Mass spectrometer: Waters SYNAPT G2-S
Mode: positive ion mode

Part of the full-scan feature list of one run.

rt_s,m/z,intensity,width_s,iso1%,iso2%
125,132.004,1.7e2,10,-,-
125,275.888,1.4e2,10,-,-
125,138.972,1.3e2,24,-,-
125,254.920,8.2e1,14,-,-
126,116.952,2.4e2,15,-,-
126,184.970,2.0e2,25,-,-
126,262.859,1.6e2,7,-,-
126,181.984,8.4e1,11,-,-
127,261.131,1.2e2,11,-,-
127,144.102,8.0e1,17,-,-
128,179.990,3.0e2,6,-,-
128,168.952,1.9e2,14,-,-
128,170.990,1.0e2,13,-,-
128,177.127,9.4e1,10,-,-
129,113.964,9.7e2,27,-,-
129,267.951,1.4e2,25,-,-
129,121.029,1.0e2,16,-,-
131,214.918,4.3e2,10,-,-
131,201.885,2.2e2,8,-,-
131,179.063,2.2e2,15,-,-
131,268.909,2.0e2,17,-,-
131,150.964,1.8e2,66,-,-
131,208.945,1.3e2,17,-,-
131,226.925,1.1e2,16,-,-
132,180.986,2.5e2,19,-,-
132,237.934,2.4e2,11,-,-
132,101.940,2.2e2,8,-,-
132,130.967,1.8e2,30,-,-
133,226.899,1.8e2,20,-,-
133,110.976,1.2e2,17,-,-
133,282.223,9.7e1,19,-,-
134,230.889,2.2e2,37,-,-
134,158.962,2.0e2,14,-,-
134,187.125,1.5e2,17,-,-
135,152.979,2.4e2,21,-,-
135,413.261,1.5e2,6,-,-
135,113.940,1.1e2,22,-,-
135,209.980,1.0e2,11,-,-
135,179.916,7.9e1,8,-,-
136,209.939,2.8e2,7,-,-
136,292.102,2.0e2,24,-,-
136,218.929,1.7e2,69,-,-
136,167.918,1.4e2,10,-,-
136,248.955,1.3e2,17,-,-
137,235.169,2.0e2,22,-,-
137,181.988,1.2e2,11,-,-
138,274.093,2.0e2,5,-,-
138,100.957,1.7e2,21,-,-
138,136.039,1.4e2,7,-,-
138,173.983,1.2e2,28,-,-
138,240.003,1.1e2,6,-,-
138,141.003,9.8e1,14,-,-
139,149.014,3.0e2,8,-,-
139,280.098,2.3e2,6,-,-
139,315.056,1.4e2,7,-,-
139,301.074,1.4e2,21,-,-
139,193.130,9.1e1,7,-,-
140,163.039,3.7e2,18,-,-
140,140.961,1.7e2,21,-,-
141,195.955,1.3e2,13,-,-
141,303.884,1.2e2,5,-,-
141,348.058,7.7e1,7,-,-
142,130.008,1.1e3,174,-,-
142,268.912,1.8e2,13,-,-
142,105.034,1.4e2,6,-,-
142,102.998,9.3e1,13,-,-
142,206.916,8.6e1,15,-,-
142,177.010,8.3e1,12,-,-
144,150.965,2.1e2,11,-,-
144,144.024,1.6e2,35,-,-
145,209.189,1.3e2,32,-,-
145,185.130,1.1e2,12,-,-
146,220.113,1.9e2,28,-,-
146,156.980,8.3e1,9,-,-
147,106.992,6.1e2,56,-,-
147,152.980,2.4e2,10,-,-
147,254.921,1.3e2,7,-,-
147,170.073,9.9e1,16,-,-
148,332.094,2.5e2,11,-,-
148,114.971,2.1e2,12,-,-
148,174.128,1.5e2,12,-,-
148,223.206,1.1e2,17,-,-
148,165.091,1.0e2,12,-,-
148,208.941,7.2e1,9,-,-
149,223.904,2.4e2,6,-,-
150,194.954,7.7e2,70,-,-
150,171.150,5.6e2,20,-,-
150,151.922,3.0e2,50,-,-
150,126.987,1.7e2,23,-,-
150,187.126,1.3e2,11,-,-
150,167.957,1.0e2,10,-,-
151,207.110,2.7e2,12,-,-
151,125.109,1.6e2,10,-,-
152,100.932,1.5e2,27,-,-
152,138.972,1.4e2,11,-,-
152,110.009,1.2e2,31,-,-
152,194.907,1.0e2,7,-,-
152,191.940,9.0e1,7,-,-
153,267.951,1.7e2,25,-,-
153,179.066,1.7e2,8,-,-
153,198.985,1.6e2,12,-,-
153,167.036,1.1e2,16,-,-
153,103.956,1.1e2,10,-,-
155,208.981,2.6e2,26,-,-
155,209.936,1.6e2,15,-,-
155,124.039,7.9e1,6,-,-
156,233.157,2.5e2,12,-,-
156,191.984,1.0e2,10,-,-
156,159.116,8.3e1,9,-,-
157,173.079,6.5e2,16,-,-
157,189.073,5.7e2,5,-,-
158,236.942,1.4e2,9,-,-
158,116.030,1.3e2,16,-,-
158,183.112,1.2e2,15,-,-
158,193.932,1.1e2,10,-,-
158,172.153,9.2e1,6,-,-
158,214.914,8.6e1,9,-,-
159,217.104,1.5e3,32,-,-
159,131.951,2.7e2,22,-,-
160,166.959,8.0e2,135,-,-
161,194.119,3.9e2,13,-,-
161,223.908,3.1e2,13,-,-
161,114.972,2.4e2,15,-,-
161,114.066,2.0e2,10,-,-
161,102.997,1.2e2,8,-,-
161,122.059,6.6e1,11,-,-
163,413.267,3.9e2,17,-,-
163,227.080,3.5e2,6,-,-
163,115.055,2.8e2,6,-,-
163,158.962,1.8e2,14,-,-
163,117.070,1.2e2,6,-,-
164,118.066,2.7e3,6,9,-
164,170.061,1.6e3,6,21,-
164,159.092,9.8e2,6,18,-
164,143.073,9.4e2,5,-,-
164,142.066,6.0e2,5,-,-
164,130.066,4.3e2,6,-,-
164,160.076,2.9e2,5,-,-
164,274.095,2.4e2,15,-,-
164,117.058,2.3e2,6,-,-
164,179.918,1.7e2,9,-,-
164,221.115,1.3e2,13,-,-
164,180.115,1.1e2,16,-,-
165,205.098,8.5e2,7,-,-
165,132.081,7.2e2,7,-,-
165,195.087,1.6e2,18,-,-
165,258.952,1.2e2,14,-,-
165,224.899,1.2e2,17,-,-
167,301.076,2.1e2,13,-,-
168,179.991,3.0e2,34,-,-
168,144.034,2.4e2,5,-,-
168,187.127,2.0e2,7,-,-
168,262.858,1.2e2,11,-,-
169,114.959,2.3e2,7,-,-
169,184.969,1.7e2,5,-,-
169,194.007,1.6e2,10,-,-
169,111.969,1.2e2,5,-,-
170,116.976,1.6e3,227,-,-
170,267.951,1.8e2,48,-,-
170,186.100,1.7e2,11,-,-
170,201.887,1.3e2,15,-,-
170,121.020,1.3e2,12,-,-
171,110.009,1.7e2,17,-,-
171,150.965,1.5e2,24,-,-
171,193.131,1.4e2,7,-,-
171,181.986,1.2e2,18,-,-
171,211.107,1.1e2,8,-,-
172,261.144,4.8e2,10,-,-
172,209.940,1.5e2,8,-,-
172,237.219,1.1e2,15,-,-
173,261.131,1.8e3,7,11,-
173,332.096,1.5e2,7,-,-
174,261.148,3.4e2,10,-,-
174,239.149,2.4e2,9,-,-
174,235.170,1.9e2,9,-,-
174,277.103,1.7e2,16,-,-
174,131.012,1.3e2,13,-,-
174,264.935,1.1e2,15,-,-
174,208.943,1.1e2,7,-,-
175,152.068,4.0e2,6,-,-
175,280.097,2.5e2,38,-,-
175,190.945,1.6e2,7,-,-
175,120.023,1.3e2,9,-,-
175,167.033,9.2e1,10,-,-
176,237.223,1.9e2,25,-,-
176,101.965,9.8e1,12,-,-
177,144.992,7.2e2,22,-,-
177,177.008,1.4e2,15,-,-
178,292.102,2.3e2,15,-,-
178,179.064,2.2e2,23,-,-
178,124.956,1.6e2,38,-,-
178,144.103,1.4e2,12,-,-
180,158.003,9.5e2,140,-,-
180,247.892,2.7e2,8,-,-
180,152.980,2.3e2,9,-,-
180,138.972,1.4e2,11,-,-
180,103.956,1.1e2,9,-,-
180,282.220,1.1e2,11,-,-
181,182.962,2.0e2,29,-,-
181,357.843,8.8e1,14,-,-
